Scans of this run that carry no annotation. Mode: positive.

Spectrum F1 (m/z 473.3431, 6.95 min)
m/z | интенсивность
473.3437 | 100
471.3703 | 2
471.3036 | 9
413.2602 | 2
225.0799 | 2
221.0814 | 2
209.0775 | 4
197.0369 | 11
181.0826 | 4
179.0270 | 20
126.0648 | 2
123.0419 | 4
121.0983 | 3
121.0607 | 2

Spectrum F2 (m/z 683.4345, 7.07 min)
m/z | интенсивность
683.4350 | 100
681.3349 | 3
680.4384 | 2
364.2849 | 3
346.2676 | 2
339.1423 | 2
197.0772 | 2
137.0602 | 6
123.0423 | 4

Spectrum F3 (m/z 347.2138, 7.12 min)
m/z | интенсивность
347.2134 | 48
167.0456 | 7
166.0361 | 12
165.0489 | 100
164.0397 | 45
132.0662 | 5
107.0823 | 5

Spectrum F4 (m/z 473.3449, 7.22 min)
m/z | интенсивность
473.3445 | 100
471.3079 | 14
471.2445 | 6
413.2990 | 4
209.0793 | 5
175.1498 | 4
165.0486 | 5
135.1183 | 4
123.0419 | 7

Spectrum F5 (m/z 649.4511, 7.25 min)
m/z | интенсивность
649.4508 | 100
647.4432 | 7
647.4066 | 3
385.1811 | 5
345.2343 | 4
309.1685 | 3
306.1224 | 4
293.0735 | 3
237.1096 | 3
163.0755 | 3
97.0658 | 4

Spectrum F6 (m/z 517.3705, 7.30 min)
m/z | интенсивность
517.3710 | 100
515.3302 | 9
249.1065 | 4
211.0961 | 4
205.0882 | 4
197.0798 | 5
165.0460 | 3
123.0756 | 4

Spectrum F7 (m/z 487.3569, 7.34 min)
m/z | интенсивность
487.3580 | 100
485.3183 | 5
485.2742 | 5
238.1172 | 3
181.0854 | 4
165.0525 | 5
137.0566 | 4
123.0395 | 5

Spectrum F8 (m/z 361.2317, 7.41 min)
m/z | интенсивность
361.2312 | 40
167.0438 | 5
165.0479 | 100
164.0395 | 51
133.0643 | 6

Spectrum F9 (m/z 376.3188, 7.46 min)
m/z | интенсивность
376.3187 | 100
343.2189 | 6
191.0645 | 12
166.0513 | 4
165.0484 | 26
164.0406 | 4
163.0320 | 18
101.0587 | 4

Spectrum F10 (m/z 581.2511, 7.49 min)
m/z | интенсивность
581.2501 | 100
579.4769 | 4
579.3796 | 12
578.4837 | 4
578.4120 | 3
353.1919 | 4
351.1787 | 3
317.2038 | 3
211.0962 | 4
181.0810 | 3
137.0966 | 4
123.0413 | 7

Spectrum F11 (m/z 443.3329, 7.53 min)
m/z | интенсивность
443.3340 | 100
441.2399 | 3
385.1847 | 2
340.3276 | 2
255.1134 | 2
251.0906 | 2
207.0975 | 2
165.0490 | 4
137.0958 | 2
123.0808 | 2
123.0426 | 3

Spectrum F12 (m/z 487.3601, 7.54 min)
m/z | интенсивность
487.3599 | 100
485.3422 | 2
485.2967 | 2
484.3510 | 2
484.3013 | 2
253.1032 | 2
149.1348 | 2
138.0609 | 2
133.0990 | 2
109.1015 | 2

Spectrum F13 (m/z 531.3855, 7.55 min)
m/z | интенсивность
531.3882 | 100
529.3465 | 4
281.1334 | 3
255.1188 | 3
211.0954 | 2
209.0875 | 3
139.0072 | 3
123.0421 | 3
119.0864 | 3

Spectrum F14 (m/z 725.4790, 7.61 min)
m/z | интенсивность
725.4832 | 100
723.4982 | 6
722.5194 | 5
374.3024 | 13
311.1472 | 6
293.1336 | 6

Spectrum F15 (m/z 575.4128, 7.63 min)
m/z | интенсивность
575.4113 | 100
573.4604 | 5
573.3821 | 17
573.3041 | 4
374.3057 | 5
307.1519 | 5
279.1562 | 5
197.0756 | 5
195.0978 | 7
179.0223 | 5
137.0560 | 6
123.0399 | 5
111.0827 | 5

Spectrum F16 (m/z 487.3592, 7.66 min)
m/z | интенсивность
487.3582 | 100
485.3632 | 3
485.3251 | 5
485.2893 | 3
485.1116 | 16
469.3239 | 3
453.3018 | 3
425.2430 | 3
399.3232 | 4
211.0992 | 3
210.1165 | 3
185.0789 | 3
153.0024 | 2
147.1165 | 3
80.9474 | 3

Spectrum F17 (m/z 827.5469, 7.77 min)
m/z | интенсивность
827.5499 | 100
409.2017 | 4
295.1525 | 4
123.0409 | 4

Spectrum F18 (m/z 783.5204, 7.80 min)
m/z | интенсивность
783.5234 | 100
497.3076 | 4
397.1805 | 4
325.1568 | 5
262.9186 | 4
223.0917 | 4
195.1009 | 5
123.0417 | 4

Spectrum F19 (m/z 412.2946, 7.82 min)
m/z | интенсивность
377.3221 | 36
376.3190 | 100
331.2139 | 23
313.2028 | 13
295.1988 | 12
237.1074 | 6
223.0937 | 11
209.0782 | 7
197.0801 | 7
189.0139 | 6
155.1044 | 8
153.0529 | 6
151.1103 | 6
135.1180 | 7
109.0638 | 8
97.1024 | 8

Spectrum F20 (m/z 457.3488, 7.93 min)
m/z | интенсивность
457.3509 | 100
455.2222 | 4
343.2242 | 7
237.1070 | 3
209.0763 | 3
197.0771 | 4
181.0834 | 7
165.0463 | 3
139.1088 | 4
123.0821 | 4
123.0413 | 5
97.0658 | 3

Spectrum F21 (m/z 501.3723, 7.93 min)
m/z | интенсивность
501.3767 | 100
499.3698 | 12
499.3393 | 8
498.8195 | 3
498.2829 | 3
295.1471 | 3
283.1178 | 4
269.1001 | 4
265.1008 | 3
255.1222 | 4
239.1278 | 3
237.1090 | 5
197.0812 | 3
195.1018 | 4
181.0859 | 7
137.0582 | 4
123.0421 | 4

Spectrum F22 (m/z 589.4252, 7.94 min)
m/z | интенсивность
589.4285 | 100
587.3898 | 10
586.4165 | 2
325.1617 | 2
311.1419 | 2
295.1044 | 3
277.2187 | 2
265.1031 | 3
225.0733 | 2
197.0815 | 4
140.9014 | 2
123.0393 | 2
119.0831 | 2

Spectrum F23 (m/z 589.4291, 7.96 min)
m/z | интенсивность
589.4283 | 100
587.3937 | 7
586.4050 | 3
385.2025 | 2
319.1936 | 2
277.1351 | 4
271.1542 | 2
251.1223 | 2
223.0871 | 2
197.0777 | 6
193.1171 | 3
181.0840 | 2
138.0624 | 2
97.0655 | 2

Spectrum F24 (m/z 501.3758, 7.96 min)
m/z | интенсивность
501.3773 | 100
499.3749 | 5
499.3403 | 4
498.3358 | 2
255.1214 | 4
251.1221 | 2
237.1071 | 3
235.1270 | 3
193.0770 | 2
181.0819 | 4
179.0713 | 2
165.0467 | 4
123.0441 | 4

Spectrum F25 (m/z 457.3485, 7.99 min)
m/z | интенсивность
457.3490 | 100
295.1492 | 3
237.1092 | 2
209.0810 | 3
205.0792 | 2
181.0849 | 5
167.0677 | 2
164.9206 | 2
164.0405 | 3
159.1179 | 2
137.0565 | 6

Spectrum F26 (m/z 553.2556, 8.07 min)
m/z | интенсивность
553.2560 | 100
551.3875 | 5
550.6301 | 8
550.3547 | 3
419.1871 | 7
351.1776 | 3
319.1048 | 3
311.1442 | 3
265.1013 | 3
251.1248 | 4
237.1100 | 6
223.0919 | 3
197.0730 | 3
195.0977 | 5
181.0831 | 3
177.0850 | 4
165.0516 | 4
109.0997 | 3

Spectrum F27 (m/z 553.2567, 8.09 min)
m/z | интенсивность
553.2540 | 100
550.6287 | 7
550.4297 | 6
499.2497 | 5
497.3501 | 6
419.1845 | 7
295.1527 | 7
277.1442 | 6
251.1237 | 5
237.1124 | 11
223.0930 | 10
209.0802 | 6
198.0894 | 5
177.0927 | 6
137.1335 | 5
123.1167 | 9
123.0820 | 9
123.0409 | 9

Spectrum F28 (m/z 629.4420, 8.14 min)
m/z | интенсивность
629.4382 | 100
627.4130 | 17
627.3785 | 14
626.4225 | 5
369.1899 | 6
335.2169 | 7
333.1991 | 5
327.1458 | 5
318.2176 | 6
317.2097 | 13
311.1484 | 9
307.1503 | 6
247.0544 | 5
237.1100 | 8
123.0412 | 9

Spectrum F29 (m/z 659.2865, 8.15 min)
m/z | интенсивность
659.2874 | 100
657.4540 | 18
656.4606 | 6
327.1781 | 5
295.1584 | 6
267.1214 | 6
197.0786 | 7
195.0981 | 9
181.0805 | 10
123.0436 | 7

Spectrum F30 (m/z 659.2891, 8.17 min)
m/z | интенсивность
659.2858 | 100
657.4354 | 16
656.4913 | 3
656.3785 | 4
411.2318 | 3
329.1522 | 4
295.1507 | 4
253.1350 | 3
177.0871 | 3
163.0763 | 4
123.0407 | 6

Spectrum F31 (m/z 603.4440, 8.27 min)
m/z | интенсивность
603.4398 | 100
601.4379 | 9
601.3968 | 11
600.4390 | 6
600.3872 | 8
485.3177 | 4
325.1613 | 4
267.1202 | 7
237.1484 | 4
237.1127 | 4
149.1333 | 4
137.0584 | 4
135.0789 | 4
123.0427 | 5

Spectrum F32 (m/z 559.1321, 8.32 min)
m/z | интенсивность
559.1313 | 100
557.4155 | 28
557.3775 | 21
557.3052 | 5
556.3612 | 6
541.4203 | 4
357.0731 | 10
311.1495 | 5
295.1118 | 4
269.1374 | 4
237.1099 | 8
225.0631 | 6
209.0776 | 4
197.0794 | 6
197.0369 | 6
181.0822 | 5
165.0496 | 4
123.0403 | 6

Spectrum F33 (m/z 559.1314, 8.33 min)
m/z | интенсивность
559.1306 | 100
557.4231 | 16
557.3831 | 14
557.2963 | 7
556.3950 | 7
556.3638 | 4
497.4319 | 4
471.4244 | 5
311.1471 | 5
295.1504 | 4
283.1119 | 6
251.1343 | 3
237.1111 | 5
223.0941 | 4
223.0663 | 4
193.1202 | 6
181.0834 | 6
123.0419 | 5

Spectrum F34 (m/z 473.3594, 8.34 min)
m/z | интенсивность
473.3616 | 96
471.3632 | 100
363.1729 | 7
307.1071 | 4
281.1356 | 5
267.1190 | 5
251.0461 | 11
239.0877 | 5
209.0781 | 6
197.0813 | 5
195.0964 | 5
193.0808 | 8
179.1044 | 8
137.0566 | 6
123.0428 | 10
109.1030 | 5

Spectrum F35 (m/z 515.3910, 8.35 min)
m/z | интенсивность
515.3945 | 100
513.3890 | 14
513.3471 | 7
513.2499 | 4
512.8217 | 4
429.3784 | 4
299.0644 | 5
293.1668 | 4
263.1283 | 6
237.1092 | 8
209.0798 | 5
195.1014 | 4
193.0840 | 5
181.0809 | 5
137.0609 | 4
124.0450 | 4
123.0817 | 7
123.0427 | 9

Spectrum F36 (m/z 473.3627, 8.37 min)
m/z | интенсивность
473.3611 | 60
471.3665 | 100
471.2848 | 7
363.1696 | 8
307.1130 | 6
251.1201 | 4
237.1081 | 7
223.0949 | 9
209.0822 | 10
169.0846 | 4
137.0579 | 6
123.0821 | 5
123.0415 | 7
109.1041 | 5

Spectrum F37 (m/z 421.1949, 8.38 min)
m/z | интенсивность
421.1957 | 100
419.2741 | 3
407.1723 | 1
405.1651 | 3
394.2033 | 2
393.1985 | 10
365.1372 | 2
363.1572 | 2
335.1866 | 2
308.0944 | 1
257.1520 | 2
237.1102 | 4
207.0976 | 1
193.0880 | 1
179.0688 | 2
165.0469 | 4
164.0390 | 2
109.1014 | 1

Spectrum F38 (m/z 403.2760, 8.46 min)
m/z | интенсивность
403.2776 | 100
345.1539 | 3
167.0367 | 4
166.0483 | 6
165.0478 | 65
164.0391 | 45
139.0727 | 4
121.1019 | 3
115.9628 | 3

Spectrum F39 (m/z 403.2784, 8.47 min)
m/z | интенсивность
403.2781 | 100
401.1990 | 3
179.0634 | 3
167.0453 | 4
166.0502 | 5
165.0482 | 83
164.0403 | 39
123.0423 | 4

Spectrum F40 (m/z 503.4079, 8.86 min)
m/z | интенсивность
503.4073 | 100
501.3896 | 32
501.2723 | 8
500.3758 | 6
486.3983 | 12
485.3950 | 26
469.3652 | 13
415.3892 | 25
375.2557 | 5
311.1495 | 6
255.1238 | 12
209.0776 | 7
197.0751 | 9
195.1001 | 9
193.0819 | 9
184.8904 | 7
123.0404 | 16
107.0447 | 6

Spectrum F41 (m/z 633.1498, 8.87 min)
m/z | интенсивность
633.1500 | 100
631.4799 | 15
631.4545 | 15
631.3661 | 7
630.4754 | 6
630.4282 | 4
629.4994 | 3
361.1973 | 4
329.1551 | 6
327.1404 | 5
277.1024 | 4
269.1296 | 4
255.1185 | 4
197.0786 | 5
181.0819 | 6
165.0538 | 3
123.0431 | 6
109.1041 | 5

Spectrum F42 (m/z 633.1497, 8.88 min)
m/z | интенсивность
633.1499 | 100
631.4529 | 8
631.4028 | 3
631.3361 | 3
630.5082 | 3
630.4630 | 4
358.0620 | 2
357.0640 | 3
355.0724 | 2
329.2443 | 2
299.0650 | 2
253.1395 | 2
235.1266 | 2
223.0625 | 3
197.0814 | 2
181.0865 | 2
179.0663 | 2
123.0405 | 4

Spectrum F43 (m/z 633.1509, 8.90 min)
m/z | интенсивность
633.1505 | 100
631.4644 | 9
630.4764 | 4
357.0689 | 5
356.0664 | 2
329.1509 | 3
327.1445 | 2
309.1641 | 2
299.0651 | 3
295.1536 | 3
251.1229 | 2
237.1069 | 3
235.1310 | 4
227.0288 | 2
223.0588 | 4
193.0856 | 2
179.0677 | 3
123.0412 | 6

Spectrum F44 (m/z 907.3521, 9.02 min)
m/z | интенсивность
907.3516 | 100
886.3782 | 1
483.2140 | 1
471.2484 | 1
237.1089 | 1
123.0412 | 2

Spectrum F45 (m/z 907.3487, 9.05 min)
m/z | интенсивность
907.3517 | 100
905.6395 | 3
381.1873 | 3
329.1549 | 4
293.1300 | 4
193.0817 | 4
179.0675 | 4
123.0391 | 5

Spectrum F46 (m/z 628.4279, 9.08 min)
m/z | интенсивность
626.4783 | 10
626.4460 | 9
625.4153 | 9
625.0339 | 7
323.1452 | 11
307.1461 | 8
292.0905 | 23
291.0899 | 100
279.1552 | 8
279.0931 | 17
237.1101 | 14
227.1273 | 16
223.0951 | 10
221.1149 | 9
209.0799 | 12
181.0823 | 9
137.0545 | 9
123.0424 | 15

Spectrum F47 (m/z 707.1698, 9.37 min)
m/z | интенсивность
707.1669 | 100
705.4391 | 3
705.3269 | 3
704.5517 | 3
703.5261 | 3
401.1773 | 3
357.0696 | 4
355.0731 | 3
323.1453 | 3
311.1436 | 3
299.0693 | 3
295.1461 | 3
265.1027 | 3
251.1261 | 3
237.1133 | 5
197.0778 | 5
181.0813 | 4
123.0415 | 3

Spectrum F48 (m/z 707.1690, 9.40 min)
m/z | интенсивность
707.1672 | 100
705.4894 | 3
705.3604 | 3
704.5455 | 3
703.5369 | 2
359.0254 | 2
357.0757 | 5
355.0706 | 3
329.1616 | 3
301.0558 | 3
267.1228 | 2
255.1214 | 2
253.1088 | 2
237.1120 | 3
223.0591 | 4
211.0948 | 3
165.0892 | 2
137.0569 | 3

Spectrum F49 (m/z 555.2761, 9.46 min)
m/z | интенсивность
553.3055 | 32
311.1483 | 36
295.1553 | 43
283.1172 | 33
267.1160 | 33
251.1256 | 33
239.1244 | 35
237.1101 | 58
211.0940 | 33
209.0812 | 35
207.0980 | 39
197.0789 | 46
195.0987 | 72
193.0814 | 41
181.0817 | 76
177.0895 | 31
123.0425 | 100
121.0649 | 30

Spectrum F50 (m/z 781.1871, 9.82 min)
m/z | интенсивность
781.1882 | 100
779.4059 | 3
425.2166 | 2
415.1954 | 2
379.1742 | 3
357.0631 | 5
356.0742 | 3
355.0659 | 5
300.0560 | 3
283.0459 | 2
267.1245 | 3
255.1239 | 3
254.1089 | 3
237.1081 | 3
223.0644 | 4
197.0782 | 5
184.8904 | 3
123.0435 | 2

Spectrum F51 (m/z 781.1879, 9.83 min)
m/z | интенсивность
781.1863 | 100
777.5233 | 2
381.1870 | 2
373.0963 | 2
359.0203 | 2
357.0666 | 6
356.0730 | 4
355.0655 | 4
329.1584 | 2
323.1439 | 2
299.0623 | 2
251.1259 | 2
237.1114 | 3
223.0950 | 2
197.0787 | 3
195.0974 | 3
137.0577 | 3
123.0412 | 2

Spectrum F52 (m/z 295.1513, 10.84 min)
m/z | интенсивность
295.1516 | 15
293.1728 | 5
293.1362 | 15
238.1113 | 12
237.1086 | 100
235.1281 | 9
235.0923 | 28
223.0943 | 4
221.1144 | 4
195.0986 | 24
181.0809 | 6
180.0711 | 8
179.0674 | 71
163.0714 | 6
137.0563 | 7
123.0416 | 12
90.9766 | 13

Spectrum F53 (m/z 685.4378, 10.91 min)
m/z | интенсивность
685.4363 | 100
683.4364 | 2
397.1877 | 2
383.1689 | 2
381.1898 | 2
329.1522 | 2
323.1457 | 3
311.1495 | 2
307.1520 | 2
295.1509 | 4
267.1184 | 2
255.1189 | 2
237.1090 | 5
226.9489 | 2
209.0805 | 2
197.0768 | 2
181.0824 | 3
123.0413 | 4

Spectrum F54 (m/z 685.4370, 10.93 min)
m/z | интенсивность
685.4366 | 100
683.4324 | 2
683.3504 | 2
381.1880 | 2
369.1847 | 1
351.1784 | 2
329.1598 | 1
325.1640 | 2
311.1484 | 2
309.1646 | 1
295.1533 | 2
293.1345 | 2
237.1077 | 2
209.0774 | 3
197.0791 | 1
181.0844 | 2
137.0579 | 2
123.0416 | 3

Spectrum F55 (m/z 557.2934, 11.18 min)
m/z | интенсивность
555.3035 | 60
427.2287 | 29
367.1721 | 33
311.1454 | 35
295.1498 | 63
251.1272 | 39
237.1084 | 91
235.1313 | 28
209.0782 | 50
197.0787 | 46
195.0998 | 85
193.0828 | 46
181.0842 | 88
179.0683 | 61
158.9639 | 32
137.0573 | 32
123.0404 | 100
90.9765 | 30

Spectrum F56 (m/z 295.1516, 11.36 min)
m/z | интенсивность
295.1510 | 23
293.1670 | 9
293.1343 | 10
238.1134 | 13
237.1094 | 94
235.1304 | 10
235.0925 | 28
195.0994 | 21
186.2189 | 5
181.0751 | 5
180.0725 | 7
179.0671 | 100
158.9645 | 11
123.0420 | 16
90.9763 | 22

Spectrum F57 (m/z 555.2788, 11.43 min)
m/z | интенсивность
555.2778 | 37
552.6351 | 38
309.1308 | 39
295.1502 | 52
293.1700 | 48
253.1426 | 37
251.1245 | 44
237.1097 | 100
235.1312 | 45
223.0937 | 42
195.0987 | 100
193.0835 | 51
181.0832 | 98
179.0670 | 37
165.0524 | 36
158.9659 | 37
137.0565 | 44
123.0424 | 83

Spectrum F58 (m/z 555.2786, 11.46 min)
m/z | интенсивность
553.2961 | 45
369.1897 | 37
311.1454 | 42
295.1527 | 58
255.1180 | 39
251.1255 | 47
237.1087 | 88
235.1304 | 42
223.0942 | 44
209.0789 | 40
197.0762 | 44
195.1000 | 73
193.0832 | 43
181.0825 | 87
179.0715 | 54
163.0731 | 48
137.0571 | 41
123.0410 | 100

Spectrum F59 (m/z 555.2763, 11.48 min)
m/z | интенсивность
553.2914 | 65
552.6384 | 42
367.1748 | 34
311.1495 | 58
309.1652 | 46
295.1515 | 100
269.1335 | 35
267.1196 | 45
237.1086 | 94
235.1290 | 47
223.0965 | 48
221.1140 | 37
209.0783 | 63
197.0789 | 50
195.0991 | 69
181.0833 | 98
137.0566 | 55
123.0408 | 90

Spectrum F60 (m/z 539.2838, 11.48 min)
m/z | интенсивность
539.2817 | 32
537.3429 | 18
537.2633 | 32
309.1675 | 21
299.3068 | 19
295.1504 | 43
293.1368 | 20
283.2846 | 21
282.2788 | 100
281.2937 | 18
251.1238 | 19
237.1092 | 70
235.1281 | 24
223.0963 | 22
195.1000 | 20
193.0837 | 30
181.0832 | 28
123.0421 | 39

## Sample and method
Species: Ceratotherium simum simum
MS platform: maXis
Preparation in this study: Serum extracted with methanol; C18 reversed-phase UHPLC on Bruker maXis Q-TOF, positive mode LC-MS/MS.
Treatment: digested
Extract: methanol
Material: serum
Title: SD Zoo - Rhino serum - 2020
